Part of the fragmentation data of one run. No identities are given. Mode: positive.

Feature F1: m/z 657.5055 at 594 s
{657.5122, 100.00} / {655.5258, 50.44} / {654.5184, 32.89} / {401.2609, 21.17} / {655.3502, 12.32} /
{655.4620, 11.04} / {283.2531, 7.93} / {600.4930, 7.41} / {402.2695, 7.18} / {211.0745, 6.65} /
{122.0053, 6.43} / {165.0669, 6.20} / {149.1110, 4.84} / {619.4719, 4.69} / {653.5184, 4.46} /
{255.1046, 4.39} / {323.2764, 4.39} / {515.3989, 4.16} / {467.1781, 4.08} / {344.2571, 3.93} /
{403.2715, 3.70} / {601.5200, 3.63}

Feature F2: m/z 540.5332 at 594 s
{540.5330, 100.00} / {522.5196, 83.15} / {284.2822, 51.61} / {523.5284, 50.00} / {282.2665, 22.05} /
{237.0980, 17.92} / {538.5164, 13.98} / {524.5309, 13.09} / {193.0644, 12.01} / {293.1214, 11.83} /
{83.0538, 10.93} / {181.0721, 10.93} / {256.2515, 10.93} / {285.2828, 10.39} / {504.5145, 10.39} /
{311.1623, 10.22} / {538.3056, 10.03} / {235.0772, 9.86} / {310.1319, 9.50} / {124.0604, 9.32} /
{132.0316, 9.32} / {301.2758, 9.14}

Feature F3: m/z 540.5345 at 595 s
{540.5329, 100.00} / {522.5234, 97.36} / {284.2813, 60.40} / {523.5220, 56.30} / {266.2707, 44.60} /
{256.2499, 43.14} / {300.2777, 31.76} / {538.5270, 27.47} / {282.2668, 20.97} / {537.2568, 20.39} /
{254.2668, 18.47} / {537.2894, 13.59} / {181.0688, 11.96} / {524.5310, 11.82} / {166.0415, 10.34} /
{265.0918, 10.19} / {302.2937, 10.19} / {191.0452, 9.60} / {257.2509, 9.60} / {283.2584, 9.45} /
{285.2798, 9.31} / {122.0693, 9.16}

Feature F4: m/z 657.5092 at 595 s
{657.5064, 100.00} / {655.5258, 83.64} / {654.5128, 56.64} / {401.2593, 26.81} / {121.0746, 10.94} /
{653.5208, 8.44} / {135.0931, 7.43} / {402.2632, 6.63} / {247.1546, 5.92} / {416.3138, 5.82} /
{637.5075, 5.72} / {294.1826, 5.42} / {655.3353, 5.42} / {193.0713, 5.32} / {202.1489, 5.32} /
{224.1501, 5.32} / {280.2487, 5.32} / {375.2608, 5.32} / {357.2657, 5.12} / {397.0765, 5.12} /
{79.9955, 4.82} / {123.0186, 4.62}

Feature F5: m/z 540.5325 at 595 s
{540.5295, 100.00} / {522.5207, 74.27} / {538.5209, 34.03} / {523.5267, 27.64} / {284.2852, 18.21} /
{256.2514, 16.49} / {266.2707, 12.74} / {285.2914, 11.88} / {300.2789, 11.69} / {282.2672, 9.11} /
{95.0564, 8.62} / {504.5203, 6.46} / {537.2575, 6.27} / {302.2976, 5.79} / {537.3301, 5.79} /
{538.3074, 5.72} / {537.6195, 5.66} / {538.2576, 5.60} / {283.2456, 5.54} / {124.0613, 5.11} /
{295.1406, 4.98} / {283.2700, 4.68}

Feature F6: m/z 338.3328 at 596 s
{338.3329, 100.00} / {321.3024, 15.39} / {303.3000, 10.92} / {322.3112, 10.30} / {83.0544, 7.42} /
{135.0932, 5.56} / {336.1706, 5.41} / {109.0735, 5.36} / {100.0505, 5.00} / {97.0731, 4.64} /
{254.2324, 3.86} / {156.1213, 3.81} / {170.1345, 3.71} / {209.1736, 3.71} / {123.0903, 3.66} /
{111.0905, 3.60} / {237.0932, 3.19} / {121.0744, 2.94} / {226.2021, 2.83} / {263.2602, 2.83} /
{279.1450, 2.83} / {279.0692, 2.63}

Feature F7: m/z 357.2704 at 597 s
{357.2697, 100.00} / {175.1277, 19.40} / {119.0611, 18.68} / {161.1111, 15.84} / {261.1730, 12.37} /
{163.1307, 10.35} / {147.0953, 10.11} / {159.0936, 8.08} / {133.0776, 7.03} / {83.0539, 6.87} /
{275.1872, 6.55} / {167.0889, 6.06} / {149.1161, 5.90} / {95.0577, 5.82} / {135.0927, 5.66} /
{229.1426, 5.50} / {263.1931, 5.33} / {225.1439, 4.85} / {181.1017, 4.77} / {215.1615, 4.77} /
{247.1530, 4.69} / {209.0674, 3.72}

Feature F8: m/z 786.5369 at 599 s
{122.0712, 100.00} / {124.0625, 72.46} / {663.4529, 27.88} / {664.4576, 19.62} / {551.3258, 11.04} /
{439.1971, 10.85} / {123.0743, 9.88} / {607.3904, 9.38} / {784.8712, 9.36} / {784.5386, 8.76} /
{495.2624, 6.73} / {784.1989, 4.63}

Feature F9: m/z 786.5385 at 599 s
{122.0710, 100.00} / {124.0620, 74.27} / {663.4561, 35.77} / {664.4590, 21.07} / {495.2644, 10.49} /
{439.1973, 10.46} / {123.0750, 10.41} / {607.3896, 9.41} / {551.3276, 8.94} / {496.2633, 5.72} /
{784.5310, 5.65} / {383.1317, 5.22} / {125.0643, 5.08} / {784.2072, 5.03} / {665.4568, 4.92}

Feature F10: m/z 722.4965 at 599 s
{685.4368, 100.00} / {675.4949, 25.54} / {686.4406, 25.22} / {663.4535, 14.59} / {676.4982, 12.16} /
{495.2625, 11.02} / {551.3270, 8.42} / {664.4543, 6.73} / {419.2482, 6.49} / {439.1979, 6.24} /
{383.1308, 5.40} / {327.0676, 4.53} / {608.3939, 4.51} / {552.3284, 4.10}

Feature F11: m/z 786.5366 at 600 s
{122.0713, 100.00} / {124.0621, 68.41} / {663.4544, 35.62} / {664.4576, 17.57} / {495.2639, 10.66} /
{607.3909, 10.58} / {551.3267, 9.26} / {439.1983, 9.16} / {123.0736, 8.97} / {125.0644, 5.85} /
{665.4638, 5.01} / {608.3898, 4.99} / {327.0673, 4.75} / {383.1328, 4.28}

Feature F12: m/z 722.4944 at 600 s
{685.4364, 100.00} / {686.4392, 24.40} / {663.4543, 22.38} / {675.4960, 16.55} / {664.4586, 10.32} /
{495.2605, 9.99} / {551.3245, 9.72} / {676.4963, 7.34} / {383.1306, 6.41} / {607.3881, 6.06} /
{439.1965, 5.94} / {419.2459, 4.86} / {327.0679, 4.59} / {552.3303, 4.23} / {496.2691, 4.19}

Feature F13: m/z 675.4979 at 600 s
{675.4988, 100.00} / {673.5413, 37.50} / {439.1930, 31.96} / {327.0648, 24.41} / {551.3271, 21.00} /
{383.1324, 20.29} / {495.2553, 20.29} / {420.2513, 19.58} / {419.2498, 18.98} / {663.4615, 17.81} /
{607.3987, 14.98} / {673.4016, 12.50} / {673.3029, 11.08} / {673.4706, 9.67} / {673.3452, 7.78} /
{591.8201, 7.20} / {102.0442, 6.96} / {240.7845, 6.60} / {247.1545, 6.25} / {227.0587, 5.43} /
{375.3306, 5.43} / {434.2898, 5.43}

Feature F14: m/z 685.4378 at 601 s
{685.4380, 100.00}

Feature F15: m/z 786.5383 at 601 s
{122.0712, 100.00} / {124.0620, 81.40} / {663.4563, 34.35} / {664.4573, 18.42} / {495.2619, 15.30} /
{439.1973, 11.99} / {551.3273, 10.24} / {123.0744, 9.08} / {383.1349, 8.86} / {607.3910, 7.01} /
{125.0654, 5.64} / {665.4627, 4.70} / {496.2649, 4.47} / {327.0687, 4.01}

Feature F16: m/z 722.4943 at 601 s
{685.4374, 100.00} / {686.4418, 26.64} / {663.4544, 23.22} / {675.4959, 15.66} / {664.4608, 11.35} /
{495.2624, 9.05} / {676.4995, 7.01} / {551.3278, 6.88} / {439.1973, 6.21} / {607.3917, 5.63}

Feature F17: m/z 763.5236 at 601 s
{101.0433, 100.00} / {102.1006, 26.66} / {761.5646, 12.22} / {701.5115, 10.65} / {123.0156, 8.75} /
{420.2515, 7.43} / {763.5304, 7.10} / {248.1519, 6.93} / {419.2473, 6.60} / {702.5099, 6.44} /
{679.5200, 6.11} / {703.5319, 5.12} / {702.5735, 4.96} / {653.5347, 4.62} / {759.5848, 4.38} /
{680.5240, 4.29} / {311.1977, 4.21}

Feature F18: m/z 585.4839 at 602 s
{585.4888, 100.00} / {583.2720, 13.81} / {583.4841, 11.94} / {583.3081, 11.42} / {305.2381, 9.14} /
{582.4742, 8.41} / {583.3817, 8.10} / {203.1618, 7.27} / {571.5105, 6.54} / {249.1447, 6.02} /
{265.1180, 5.40} / {179.0518, 5.29} / {83.0568, 5.19} / {405.2433, 5.19} / {239.0853, 5.09} /
{281.1296, 4.88} / {582.5668, 4.67} / {253.0885, 4.46} / {195.0800, 4.36} / {241.1815, 4.36} /
{253.1281, 4.36} / {279.1432, 4.26}

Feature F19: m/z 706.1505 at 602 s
{706.1500, 100.00} / {702.5144, 17.64} / {704.5338, 17.10} / {703.5234, 15.59} / {607.3989, 9.30} /
{663.4595, 8.98} / {637.5197, 8.12} / {495.2609, 8.01} / {704.6072, 7.04} / {551.3198, 6.45} /
{419.2468, 5.86} / {664.4509, 5.59} / {439.1983, 5.43} / {638.5193, 5.27} / {675.4938, 4.03} /
{703.4165, 3.98} / {496.2675, 3.92} / {223.1153, 3.76} / {642.9397, 3.33} / {149.1082, 3.17} /
{313.1663, 3.17} / {299.2539, 3.01}

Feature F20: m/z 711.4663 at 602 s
{711.4708, 100.00} / {675.4925, 48.75} / {551.3315, 44.24} / {495.2661, 34.99} / {653.5107, 34.16} /
{676.4923, 29.83} / {664.4514, 27.15} / {80.9177, 25.10} / {709.5309, 24.90} / {607.3993, 21.81} /
{708.5215, 21.81} / {383.1300, 20.37} / {663.4565, 19.14} / {161.1086, 17.29} / {654.5190, 16.46} /
{419.2514, 15.22} / {255.1950, 15.01} / {211.0274, 14.20} / {677.5236, 13.78} / {695.6037, 13.78} /
{692.5594, 13.57} / {608.4004, 13.17}

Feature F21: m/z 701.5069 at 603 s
{701.5098, 100.00} / {419.2494, 28.59} / {420.2533, 10.71} / {699.5615, 7.41} / {699.9593, 7.09} /
{637.5121, 6.03} / {699.4841, 6.03} / {634.4457, 5.58} / {634.4818, 5.17} / {414.2932, 4.68} /
{117.0651, 4.48} / {524.3339, 4.28} / {681.5775, 4.19} / {679.4647, 4.07} / {631.4663, 4.03} /
{345.2321, 3.67} / {698.6540, 3.62} / {447.2784, 3.50} / {699.6075, 3.42} / {699.6631, 3.38} /
{328.2257, 3.13} / {563.3712, 3.01}

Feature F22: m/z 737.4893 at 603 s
{701.5115, 100.00} / {737.4846, 68.16} / {702.5189, 42.90} / {679.5251, 39.89} / {419.2486, 34.57} /
{80.9168, 28.69} / {680.5354, 27.12} / {703.5159, 18.80} / {458.2525, 14.06} / {735.6017, 13.77} /
{735.5083, 12.77} / {735.8294, 12.34} / {735.4309, 12.05} / {668.5539, 11.48} / {700.4618, 10.76} /
{721.9864, 10.19} / {410.1780, 10.04} / {734.5756, 9.47} / {82.9137, 9.18} / {420.2518, 9.18} /
{733.7512, 9.18} / {734.4878, 9.04}

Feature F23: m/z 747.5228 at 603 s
{701.5100, 100.00} / {702.5140, 54.98} / {419.2456, 32.69} / {744.2454, 12.60} / {744.4861, 9.09} /
{703.5177, 7.70} / {744.7556, 6.04} / {733.4902, 5.84} / {83.0322, 5.79} / {745.5521, 4.70} /
{327.2184, 4.60} / {744.6061, 4.50} / {197.0574, 4.44} / {745.6556, 4.29} / {692.5613, 4.03}

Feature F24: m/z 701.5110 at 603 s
{701.5087, 100.00} / {419.2485, 32.20} / {414.2963, 7.21} / {637.5157, 7.14} / {420.2498, 5.93} /
{699.6022, 5.75} / {631.4677, 4.82} / {634.4869, 4.75} / {699.9562, 4.54} / {699.5323, 4.09} /
{165.0731, 3.85} / {389.2442, 3.12} / {699.4892, 3.09} / {698.5801, 2.91} / {699.3723, 2.91} /
{698.4833, 2.88} / {633.4819, 2.81} / {123.0566, 2.77} / {466.2952, 2.74} / {203.0870, 2.70} /
{327.2078, 2.67} / {409.2596, 2.67}

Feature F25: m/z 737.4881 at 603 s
{701.5121, 100.00} / {737.4828, 68.90} / {702.5163, 49.49} / {419.2426, 15.33} / {735.5682, 13.48} /
{317.1984, 12.01} / {80.9169, 11.91} / {679.5359, 11.36} / {458.2625, 11.18} / {668.5527, 10.53} /
{703.5064, 8.68} / {277.1659, 8.22} / {735.6375, 8.03} / {733.7167, 7.94} / {128.0463, 6.93} /
{237.0945, 6.93} / {735.4792, 6.93} / {82.9149, 5.73} / {733.5684, 5.73} / {430.2214, 5.36} /
{677.4142, 5.17} / {722.7363, 5.17}

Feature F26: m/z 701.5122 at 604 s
{701.5092, 100.00} / {419.2461, 38.82} / {699.4783, 9.34} / {414.2923, 7.84} / {699.9680, 6.71} /
{637.5189, 6.57} / {633.4860, 6.08} / {420.2538, 5.64} / {699.5741, 5.24} / {415.2871, 4.97} /
{425.3348, 3.97} / {327.2270, 3.60} / {165.0718, 3.07} / {631.4689, 3.04} / {698.5003, 2.94} /
{438.2814, 2.90} / {248.1469, 2.70} / {380.7349, 2.47} / {115.0483, 2.24} / {699.0462, 2.24} /
{672.8591, 2.20} / {437.2747, 2.10}

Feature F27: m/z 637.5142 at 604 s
{637.5151, 100.00} / {357.2723, 28.08} / {634.4508, 17.20} / {635.4854, 11.00} / {358.2775, 8.50} /
{635.4362, 7.87} / {330.2409, 5.11} / {635.3690, 5.05} / {147.0922, 4.99} / {261.1694, 4.28} /
{247.1457, 3.96} / {251.1103, 3.96} / {293.1708, 3.52} / {214.1535, 3.13} / {541.4286, 3.13} /
{237.2012, 3.07} / {259.1568, 3.00} / {351.2009, 3.00} / {251.0751, 2.94} / {269.2071, 2.81} /
{635.3340, 2.81} / {125.0719, 2.75}

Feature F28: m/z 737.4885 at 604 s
{737.4894, 100.00} / {701.5114, 82.37} / {702.5240, 42.77} / {419.2458, 31.67} / {80.9167, 28.22} /
{667.5558, 25.17} / {679.5278, 24.37} / {82.9143, 17.61} / {735.4962, 16.42} / {735.5486, 14.97} /
{703.5261, 14.04} / {733.9877, 14.04} / {420.2575, 12.84} / {458.2536, 12.05} / {734.4718, 10.73} /
{722.1440, 10.60} / {735.6171, 9.94} / {668.5524, 9.14} / {237.0904, 8.08} / {700.3921, 8.08} /
{735.8463, 7.95} / {479.3441, 7.42}

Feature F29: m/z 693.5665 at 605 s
{693.5654, 100.00} / {690.5865, 6.77} / {691.5237, 6.28} / {691.3851, 5.07} / {637.5052, 4.87} /
{691.4484, 4.53} / {625.5128, 4.09} / {414.2964, 3.95} / {195.7846, 3.56} / {676.5637, 3.51} /
{368.1665, 3.46} / {626.5378, 3.31} / {678.5795, 3.26} / {690.5281, 3.02} / {353.2576, 2.87} /
{161.1133, 2.73} / {335.8790, 2.63} / {534.5580, 2.63} / {621.2871, 2.63} / {657.5424, 2.63} /
{681.6451, 2.63} / {76.0096, 2.53}

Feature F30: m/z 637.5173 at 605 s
{637.5160, 100.00} / {634.4493, 20.34} / {357.2770, 18.64} / {635.5129, 10.69} / {635.4564, 8.62} /
{215.1667, 7.00} / {265.2416, 6.48} / {635.3079, 5.01} / {632.4404, 4.86} / {147.0949, 4.71} /
{633.4944, 4.50} / {123.0131, 4.42} / {353.1756, 4.20} / {635.2039, 4.20} / {323.1374, 4.05} /
{635.3990, 3.68} / {379.1942, 3.54} / {405.1704, 3.54} / {634.3585, 3.54} / {293.1245, 3.46} /
{507.1566, 3.46} / {377.1501, 3.39}

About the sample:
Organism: Homo sapiens
Acquired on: maXis
Run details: material: feces on swab; treatment: storage in 95% ethanol
Data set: 20200205 FecalKit LCMS Evaluation
